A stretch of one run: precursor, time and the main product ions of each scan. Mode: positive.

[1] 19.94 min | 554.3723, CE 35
mzs = { 60.0450,85.9032,112.8961,149.9827,149.9978,150.0051,172.8293,176.8759,205.9893,374.0506,525.0829,554.3754 };
intensities = { 0.37,0.40,0.63,0.54,0.52,0.40,0.37,0.71,0.36,0.38,0.38,1.00 };

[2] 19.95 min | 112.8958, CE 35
mzs = { 51.9587,93.8880,112.8962 };
intensities = { 0.70,0.76,1.00 };

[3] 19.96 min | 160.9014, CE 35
mzs = { 53.7936,59.6740,70.3732,71.6737,96.8463,130.4816,160.9021 };
intensities = { 0.51,0.61,0.51,0.48,0.56,0.61,1.00 };

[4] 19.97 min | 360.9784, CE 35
mzs = { 50.9233,59.9905,69.9487,88.0221,94.9300,112.8963,116.0534,118.0489,121.0392,176.8760,184.8474,231.9711,233.7853,360.9789 };
intensities = { 0.11,0.11,0.11,0.56,0.27,0.64,1.00,0.11,0.10,0.15,0.12,0.21,0.11,0.49 };

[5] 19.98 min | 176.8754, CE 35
mzs = { 82.9330,89.0718,101.0795,176.8760 };
intensities = { 0.16,0.14,0.24,1.00 };

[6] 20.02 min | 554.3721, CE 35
mzs = { 151.8112,176.8760,512.7708,554.3745 };
intensities = { 0.38,0.92,0.48,1.00 };

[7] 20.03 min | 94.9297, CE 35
mzs = { 53.9977,54.2250,58.8676,67.9667,81.1182,91.7796 };
intensities = { 0.93,0.80,0.79,0.92,0.91,1.00 };

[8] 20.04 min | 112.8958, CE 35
mzs = { 50.5846,63.2412,75.4273,87.0881,112.8961 };
intensities = { 0.41,0.48,0.44,0.49,1.00 };

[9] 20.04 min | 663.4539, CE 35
mzs = { 57.0702,118.8549,139.0695,146.1298,148.8162,176.1796,176.8757,203.2402,253.8059,272.9067,327.0794,383.1423,439.2050,495.2682,523.9669,526.5087,551.3312,560.5141,607.3941,663.4576 };
intensities = { 0.07,0.04,0.04,0.04,0.04,0.05,0.10,0.04,0.04,0.04,0.39,0.48,0.58,1.00,0.04,0.05,0.41,0.05,0.60,0.24 };

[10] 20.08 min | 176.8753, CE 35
mzs = { 57.2931,97.9406,109.2959,109.4597,127.4930,176.8758 };
intensities = { 0.20,0.22,0.19,0.20,0.22,1.00 };

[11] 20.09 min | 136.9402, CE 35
mzs = { 50.8994,59.9609,79.9101,81.0703,100.1196 };
intensities = { 0.48,0.51,0.56,1.00,0.52 };

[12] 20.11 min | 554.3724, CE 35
mzs = { 51.0607,112.8962,176.8757,262.7349,554.3740 };
intensities = { 0.36,0.49,1.00,0.39,0.84 };

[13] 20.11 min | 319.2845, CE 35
mzs = { 59.0494,61.7205,94.9299,95.7612,112.8963,117.2537,148.4156,173.5459 };
intensities = { 0.51,0.22,0.46,0.24,1.00,0.22,0.19,0.34 };

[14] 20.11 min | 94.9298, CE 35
mzs = { 52.4454,54.4742,56.2446,64.8333,66.4919,70.0236,87.7638,94.9301 };
intensities = { 0.70,0.76,0.73,0.79,0.74,0.70,0.91,1.00 };

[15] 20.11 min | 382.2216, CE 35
mzs = { 95.1099,96.0730,112.8957,114.8933,176.8759,248.8668,382.2231 };
intensities = { 0.15,0.14,0.17,0.16,0.63,0.18,1.00 };

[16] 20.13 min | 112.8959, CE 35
mzs = { 73.9477,76.9563,112.8962 };
intensities = { 0.57,0.48,1.00 };

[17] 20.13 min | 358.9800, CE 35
mzs = { 59.9681,59.9906,82.8954,84.9510,88.0219,116.0534,145.9873,176.2194,208.1472,229.9740,333.7870,358.9813 };
intensities = { 0.05,0.12,0.05,0.05,0.49,1.00,0.06,0.06,0.06,0.20,0.06,0.63 };

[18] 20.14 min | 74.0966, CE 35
mzs = { 71.9332,74.0968 };
intensities = { 0.13,1.00 };

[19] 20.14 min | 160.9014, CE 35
mzs = { 51.3584,52.8140,53.4631,58.3315,60.3097,61.3834,62.5056,71.4349,95.1961,102.5355,104.4765,108.1443,117.6918 };
intensities = { 0.89,0.89,1.00,0.84,0.89,0.93,0.88,0.92,0.88,0.88,0.95,0.91,0.92 };

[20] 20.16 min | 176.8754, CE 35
mzs = { 61.9453,90.1006,174.0607,176.8758 };
intensities = { 0.16,0.15,0.15,1.00 };

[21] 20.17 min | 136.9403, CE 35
mzs = { 77.9011,78.0699,80.1005,81.0704,103.8769,111.8429,119.9540 };
intensities = { 0.94,0.82,0.90,1.00,0.92,0.95,0.89 };

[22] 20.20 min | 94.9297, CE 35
mzs = { 50.9819,58.8879,67.9784,94.9296 };
intensities = { 0.86,0.95,0.90,1.00 };

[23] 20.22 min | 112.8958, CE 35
mzs = { 51.0339,62.9246,112.8960 };
intensities = { 0.52,0.54,1.00 };

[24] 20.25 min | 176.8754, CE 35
mzs = { 90.8815,111.0796,112.0808,170.8964,176.8761 };
intensities = { 0.15,0.23,0.15,0.15,1.00 };

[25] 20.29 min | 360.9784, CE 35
mzs = { 59.9905,88.0220,88.9286,94.9299,112.8962,114.8943,116.0534,118.0489,118.1255,149.8533,160.8231,231.9717,360.9789 };
intensities = { 0.11,0.42,0.09,0.27,0.53,0.10,1.00,0.14,0.10,0.08,0.08,0.14,0.48 };

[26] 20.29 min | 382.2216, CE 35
mzs = { 114.8930,176.8760,235.8542,315.6680,382.2226 };
intensities = { 0.19,0.72,0.19,0.17,1.00 };

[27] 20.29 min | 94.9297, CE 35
mzs = { 53.9977,73.0862,91.9071 };
intensities = { 1.00,0.54,0.51 };

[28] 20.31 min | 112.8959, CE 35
mzs = { 56.0538,60.0369,112.8960 };
intensities = { 0.60,0.71,1.00 };

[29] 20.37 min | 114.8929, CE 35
mzs = { 55.0545,69.0703,79.0545,79.9432,96.0811,114.8937 };
intensities = { 0.48,1.00,0.75,0.26,0.34,0.23 };

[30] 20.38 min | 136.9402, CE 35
mzs = { 50.9440,54.9483,100.0293 };
intensities = { 0.95,0.93,1.00 };

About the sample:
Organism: Vibrio cholerae
Acquired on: Thermo Fusion Orbitrap
Strain: N16961 background
Material: bacterial cells
Method: hilic pos
Sample: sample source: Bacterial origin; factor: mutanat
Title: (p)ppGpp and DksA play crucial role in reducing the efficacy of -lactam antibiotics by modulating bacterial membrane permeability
